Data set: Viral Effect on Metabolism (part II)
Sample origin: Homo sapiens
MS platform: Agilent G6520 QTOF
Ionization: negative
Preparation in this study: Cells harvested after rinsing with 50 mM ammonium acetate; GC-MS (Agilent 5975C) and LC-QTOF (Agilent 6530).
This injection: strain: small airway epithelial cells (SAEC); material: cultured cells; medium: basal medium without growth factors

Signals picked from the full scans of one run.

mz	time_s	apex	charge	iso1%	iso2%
983.993	42	1.8e4	1	19	-
249.028	77	7.0e3	-	-	-
572.478	99	4.1e3	1	36	-
336.326	100	3.9e3	-	-	-
790.549	104	1.2e4	1	36	100
816.570	104	8.6e3	1	48	-
819.569	104	5.7e3	-	-	-
788.541	104	4.4e3	1	45	-
776.572	104	3.7e3	1	47	-
778.562	105	4.9e3	1	44	34
766.528	105	4.3e3	1	48	-
607.383	106	9.2e3	1	41	-
448.264	106	4.8e3	-	-	-
755.458	106	4.8e3	-	-	-
414.253	106	4.2e3	-	-	-
475.300	106	3.7e3	-	-	-
764.538	107	7.4e3	-	-	-
765.554	107	5.1e3	-	-	-
432.264	107	4.9e3	-	-	-
582.362	107	3.8e3	-	-	-
763.563	108	1.0e4	-	-	-
761.574	108	8.3e3	-	-	-
249.030	108	6.9e3	-	-	-
762.557	108	4.7e3	-	-	-
253.020	109	6.1e3	1	26	-
202.054	109	5.2e3	-	-	-
461.288	109	4.5e3	-	-	-
416.269	110	8.4e3	1	33	-
407.279	110	7.5e3	1	31	-
447.276	110	4.4e3	-	-	-
165.022	110	3.6e3	-	-	-
820.570	111	7.5e3	1	46	18
275.220	111	4.5e3	-	-	-
122.968	111	4.0e3	-	-	-
487.284	112	3.6e3	-	-	-
572.479	113	1.2e4	1	42	-
581.367	113	7.8e3	-	-	-
459.310	114	4.5e3	-	-	-
433.295	115	1.4e4	1	33	-
574.488	117	8.8e3	1	44	29
536.503	124	1.6e4	1	40	-
538.518	124	8.1e3	1	36	10
449.343	124	5.2e3	1	34	-
389.325	125	7.5e3	1	28	-
534.487	125	4.0e3	1	46	-
315.289	126	8.8e3	1	22	-
337.329	126	7.4e3	-	-	-
309.255	127	6.7e3	1	25	-
401.054	128	3.6e3	-	-	-
363.090	129	3.8e4	-	-	-
385.071	129	5.7e3	-	-	-
336.326	131	2.8e4	-	-	-
239.237	131	4.2e3	1	20	-
705.205	132	2.5e4	1	29	-
219.175	132	1.9e4	1	18	-
727.188	132	5.0e3	-	-	-
446.190	132	4.6e3	-	-	-
59.014	133	1.5e4	-	-	-
473.219	133	7.4e3	-	-	-
721.180	133	6.8e3	1	29	17
205.159	134	5.1e3	-	-	-
401.128	135	3.8e4	1	16	5
445.185	135	1.6e4	-	-	-
741.183	135	4.0e3	1	35	-
404.104	137	7.1e3	1	18	-
341.108	138	7.5e5	1	13	-
683.224	138	1.7e5	1	26	7
377.084	138	1.5e5	1	13	36
215.033	139	7.6e3	-	-	-
285.046	139	5.0e3	-	-	-
172.957	140	2.5e4	-	-	-
154.947	140	1.7e4	-	-	-
579.205	140	7.8e3	-	-	-
136.937	140	5.2e3	-	-	-
186.973	140	4.8e3	-	-	-
247.046	140	4.6e3	-	-	-
237.091	141	1.3e4	1	11	-
265.147	141	5.6e3	-	-	-
221.028	141	4.4e3	-	-	-
311.168	141	4.1e3	1	24	-
116.928	141	3.8e3	-	-	-
119.036	142	1.5e5	1	7	3
966.997	142	1.0e5	1	20	3
982.991	142	1.0e5	1	21	4
966.001	142	4.4e4	-	-	-
940.001	142	2.0e4	1	21	-
996.011	142	1.8e4	1	23	5
1033.988	142	1.4e4	1	25	-
955.972	142	1.3e4	1	19	35
125.008	142	1.2e4	1	9	12
882.997	142	3.8e3	1	22	-
325.184	142	3.7e3	1	31	-
792.542	143	2.6e4	1	46	40
820.570	143	2.5e4	1	45	19
846.591	143	1.3e4	1	57	35
778.564	143	1.2e4	1	56	50
819.571	143	1.2e4	-	-	-
806.589	143	9.0e3	1	43	18
804.591	143	6.5e3	1	48	-
698.551	143	6.0e3	-	-	-
767.530	143	5.6e3	-	-	-
737.534	143	5.1e3	-	-	-
699.523	143	3.9e3	-	-	-
738.516	143	3.7e3	-	-	-
235.181	144	2.9e4	-	-	-
763.568	144	2.4e4	-	-	-
761.577	144	2.0e4	1	55	-
233.154	144	1.6e4	-	-	-
790.550	144	1.3e4	1	49	-
765.567	144	1.1e4	-	-	-
816.571	144	1.1e4	1	41	-
844.599	144	7.6e3	1	52	-
616.469	144	7.4e3	1	46	-
750.544	144	6.5e3	1	43	-
735.536	144	4.4e3	-	-	-
264.160	145	4.6e4	-	-	-
482.326	145	1.6e4	-	-	-
234.156	145	5.0e3	-	-	-
278.175	145	4.8e3	-	-	-
253.074	146	4.9e3	-	-	-
356.102	146	4.7e3	-	-	-
844.946	147	3.8e3	1	21	-
748.531	147	3.6e3	-	-	-
724.526	148	8.7e3	1	42	-
726.541	148	6.9e3	1	46	28
740.521	148	5.5e3	1	49	-
722.511	148	4.9e3	1	52	-
794.948	148	4.3e3	-	-	-
742.537	149	1.4e4	1	45	28
1084.655	149	4.7e3	1	60	42
714.506	150	1.8e4	1	45	-
700.526	150	1.7e4	1	39	13
698.511	150	1.0e4	1	45	-
716.520	150	9.6e3	1	41	14
1056.623	150	6.2e3	1	59	-
1058.637	150	4.7e3	1	43	19
1040.629	150	3.9e3	1	69	-
744.952	150	3.9e3	1	16	-
672.495	151	1.3e4	1	45	24
688.491	151	8.3e3	1	41	15
1042.643	151	7.7e3	1	53	22
1014.612	151	6.2e3	1	52	32
686.476	152	6.4e3	1	43	-
401.055	152	4.3e3	-	-	-
399.068	155	4.6e3	-	-	-
302.066	160	5.0e3	1	23	-
388.153	161	5.9e3	1	28	-
399.074	162	5.0e3	-	-	-
134.047	165	2.7e4	-	-	-
797.532	166	1.4e4	1	47	-
799.546	166	1.3e4	1	43	29
795.517	166	6.2e3	1	53	-
1115.647	167	4.4e3	1	59	-
773.532	168	5.2e4	1	44	18
771.516	168	2.6e4	1	49	-
769.499	168	7.3e3	1	47	-
745.501	170	3.1e4	1	44	-
743.486	170	1.0e4	1	43	-
279.038	170	3.6e3	-	-	-
719.484	172	9.0e3	1	46	28
717.470	172	5.1e3	1	45	-
464.312	173	7.0e3	-	-	-
421.225	174	5.9e4	1	23	9
266.089	174	7.6e3	-	-	-
776.550	174	4.1e3	1	35	-
351.221	174	3.6e3	1	23	-
763.341	175	1.6e4	1	39	17
425.256	175	7.7e3	1	24	-
326.110	176	1.4e4	1	19	-
381.230	176	1.1e4	1	22	-
480.306	176	7.2e3	1	29	-
462.297	176	6.4e3	1	33	-
465.303	177	4.1e4	1	30	9
337.209	177	1.1e4	1	23	-
807.420	177	9.1e3	1	45	17
502.292	177	5.1e3	1	31	-
469.281	177	4.5e3	1	27	-
747.516	178	2.3e4	1	49	16
1089.633	178	4.8e3	1	67	27
307.194	178	4.7e3	1	20	-
822.423	178	4.0e3	1	45	-
436.282	179	1.3e4	1	26	10
820.408	179	9.2e3	1	45	-
778.398	179	7.2e3	1	34	16
478.292	180	1.8e4	1	31	-
397.225	181	1.0e4	1	25	-
635.294	181	5.4e3	1	32	15
293.179	182	1.7e4	1	17	7
353.199	182	1.5e4	1	21	10
299.132	182	1.1e4	1	20	8
243.062	182	5.5e3	-	-	-
441.251	182	5.3e3	1	27	-
695.316	182	4.5e3	1	33	-
209.069	182	3.9e3	-	-	-
309.174	183	1.6e4	1	17	-
651.289	183	5.0e3	1	36	16
280.983	183	3.9e3	-	-	-
452.276	184	4.1e3	1	27	-
401.128	186	7.9e4	1	16	4
450.262	186	6.7e3	1	25	-
364.093	187	6.1e3	-	-	-
339.199	188	3.9e3	1	29	-
265.148	189	3.4e4	-	-	-
607.263	189	1.3e4	1	30	13
1069.304	189	4.3e3	-	-	-
722.183	189	4.0e3	-	-	-
250.144	190	1.1e4	1	16	-
423.110	190	9.7e3	-	-	-
367.356	190	4.3e3	1	28	-
363.090	191	4.0e4	-	-	-
667.300	191	3.8e3	1	34	-
325.183	192	1.2e4	1	24	-
230.987	192	4.6e3	-	-	-
706.209	193	1.4e4	1	29	-
365.340	195	7.5e3	1	28	-
248.972	196	1.8e4	-	-	-
311.168	196	9.7e3	1	21	-
727.187	196	5.6e3	1	31	14
743.170	197	5.4e3	-	-	-
180.991	199	3.9e3	-	-	-
297.152	200	3.8e3	-	-	-
337.310	201	7.4e3	1	28	-
130.993	204	3.8e3	-	-	-
311.295	205	6.2e3	1	22	-
399.090	206	5.1e3	-	-	-
887.563	211	3.8e4	1	48	-
885.548	211	2.7e4	1	53	-
309.279	211	9.6e3	1	24	-
209.077	211	5.2e3	1	16	-
494.182	211	4.7e3	-	-	-
472.201	213	2.8e4	1	22	-
307.263	213	8.6e3	1	21	-
883.533	213	8.2e3	1	50	-
249.020	213	7.6e3	-	-	-
305.248	214	1.1e4	1	22	-
625.378	214	9.5e3	1	37	-
283.264	215	1.3e6	1	19	2
134.047	215	3.5e5	1	7	-
130.087	215	2.0e5	1	7	-
379.251	215	1.0e4	1	36	14
463.324	215	4.9e3	-	-	-
861.548	216	4.7e4	1	50	-
859.532	217	2.5e4	1	54	-
328.230	217	7.5e3	1	34	-
857.517	217	7.0e3	1	53	-
509.349	217	6.0e3	1	40	-
495.333	217	3.8e3	1	37	-
477.322	217	3.6e3	-	-	-
209.071	218	4.1e3	-	-	-
728.386	218	3.9e3	1	45	20
281.248	221	1.4e5	1	20	-
269.248	221	1.2e4	1	22	-
835.532	222	4.1e4	1	43	15
386.272	222	1.0e4	1	28	12
271.227	222	4.6e3	1	28	-
833.517	223	5.1e4	1	47	-
279.232	223	1.7e4	1	22	-
367.105	223	1.4e4	1	17	13
166.051	223	8.7e3	1	12	-
831.501	223	8.5e3	1	49	-
807.501	225	2.5e4	1	47	21
384.256	225	1.2e4	1	31	-
215.033	226	1.2e4	-	-	-
435.295	226	3.6e3	1	35	-
255.233	227	1.0e6	1	16	2
805.486	227	8.6e3	1	45	-
351.221	227	7.5e3	1	24	16
597.344	227	5.1e3	1	41	14
217.029	227	5.0e3	-	-	-
449.293	227	4.2e3	1	30	15
481.318	228	9.0e3	1	34	-
113.024	228	7.2e3	-	-	-
366.109	228	4.1e3	-	-	-
296.134	229	6.7e4	1	15	4
89.025	229	1.4e4	-	-	-
529.157	229	1.1e4	1	28	-
310.147	229	8.8e3	-	-	-
399.106	229	7.0e3	-	-	-
467.303	229	4.9e3	1	31	-
179.056	230	4.7e4	-	-	-
297.243	230	3.1e4	1	21	-
358.241	231	2.8e4	1	22	9
700.357	231	8.4e3	1	35	15
161.045	231	5.6e3	-	-	-
253.217	232	4.8e4	1	19	-
241.217	233	1.3e4	1	19	-
198.075	234	6.5e3	-	-	-
269.148	235	5.0e3	-	-	-
509.287	236	1.6e4	1	29	-
247.046	240	5.0e3	-	-	-
227.201	241	4.3e4	1	15	2
323.256	242	3.8e3	-	-	-
310.133	245	4.7e3	-	-	-
269.213	246	1.5e4	1	23	-
193.054	247	1.2e4	-	-	-
156.064	247	8.2e3	-	-	-
329.145	248	7.3e3	-	-	-
336.250	249	7.6e3	-	-	-
234.042	249	4.0e3	-	-	-
209.069	250	4.4e3	-	-	-
299.259	253	2.2e4	1	21	-
256.135	253	4.7e3	-	-	-
328.143	254	3.6e4	-	-	-
255.133	258	3.5e4	-	-	-
480.168	258	2.8e4	-	-	-
199.170	258	1.0e4	1	16	-
271.104	259	1.2e4	-	-	-
561.165	259	3.6e3	-	-	-
116.072	260	1.9e6	1	6	-
377.085	260	1.9e5	-	-	-
496.142	260	7.0e3	1	27	-
613.222	260	4.1e3	-	-	-
458.187	261	4.2e5	1	19	4
379.081	262	7.0e4	1	15	-
597.247	262	1.1e4	1	28	-
586.253	262	3.9e3	1	34	-
378.088	263	2.7e4	-	-	-
481.172	263	6.0e3	1	30	-
472.182	263	5.1e3	-	-	-
244.137	264	1.2e4	1	15	6
822.285	266	1.6e4	1	37	-
433.329	266	3.8e3	1	38	-
838.260	268	5.4e3	-	-	-
271.227	270	6.2e3	1	18	-
185.154	271	4.2e3	-	-	-
171.139	276	1.4e4	1	15	-
686.232	278	6.3e3	1	23	-
1069.304	278	6.7e3	1	39	22
403.134	278	4.8e3	-	-	-
1085.279	278	4.3e3	-	-	-
1063.297	278	4.0e3	1	47	30
341.109	280	1.1e6	1	13	3
683.225	280	4.5e5	1	26	8
721.180	280	1.6e4	1	29	18
691.211	280	3.7e3	1	35	-
401.129	281	1.1e5	1	17	-
705.206	281	6.2e4	1	28	8
253.123	281	1.9e4	1	21	-
741.182	281	6.9e3	-	-	-
456.171	282	1.6e4	1	22	-
423.110	282	8.7e3	1	21	-
506.186	284	1.3e4	1	25	6
239.078	285	5.5e3	-	-	-
624.199	286	4.4e3	-	-	-
399.069	287	4.6e3	1	18	-
404.103	288	4.4e4	1	16	-
157.123	290	5.4e4	1	11	1
114.056	290	3.8e4	-	-	-
164.071	290	3.5e4	1	11	-
545.197	290	2.2e4	1	28	8
490.159	290	1.0e4	1	22	15
1152.708	291	7.0e3	1	71	-
567.179	291	4.5e3	1	28	-
1151.705	294	1.0e4	-	-	-
129.056	296	2.1e4	-	-	-
148.044	296	2.0e4	1	10	-
138.020	296	1.8e4	1	9	-
285.100	298	1.6e4	-	-	-
599.318	299	7.6e3	-	-	-
143.107	300	6.9e3	1	12	-
203.082	301	1.0e5	1	14	-
241.038	301	3.9e3	-	-	-
429.163	303	3.7e3	1	38	-
415.152	304	4.9e3	1	27	-
282.084	305	1.1e4	-	-	-
225.068	306	1.0e4	1	14	-
187.133	306	7.0e3	1	15	-
597.303	306	3.9e3	-	-	-
814.557	314	6.0e3	1	49	-
812.543	315	7.8e3	1	52	-
810.525	318	4.8e3	1	52	-
249.025	319	5.3e3	-	-	-
788.543	321	3.4e4	1	46	13
786.528	324	2.7e4	1	52	-
784.511	326	4.0e3	1	56	-
760.512	332	2.9e4	1	44	14
248.972	333	1.7e4	1	5	-
758.496	337	1.2e4	1	43	-
732.480	344	4.7e3	1	51	27
61.989	348	4.6e3	-	-	-
135.031	349	1.9e4	-	-	-
209.069	352	4.1e3	-	-	-
157.013	353	4.0e3	-	-	-
233.045	359	8.5e3	-	-	-
289.062	377	4.1e3	-	-	-
268.076	381	4.6e3	-	-	-
164.035	385	5.6e3	-	-	-
289.060	386	4.2e3	-	-	-
253.074	389	3.9e3	-	-	-
267.073	392	3.3e4	-	-	-
285.045	404	3.9e3	-	-	-
274.055	407	3.7e3	-	-	-
249.030	408	7.9e3	-	-	-
247.048	409	1.3e4	-	-	-
180.066	411	1.3e4	1	15	-
118.051	420	1.2e4	-	-	-
183.017	427	8.0e3	1	10	-
357.132	437	1.5e4	-	-	-
330.095	437	4.2e3	-	-	-
109.041	438	7.5e3	1	9	-
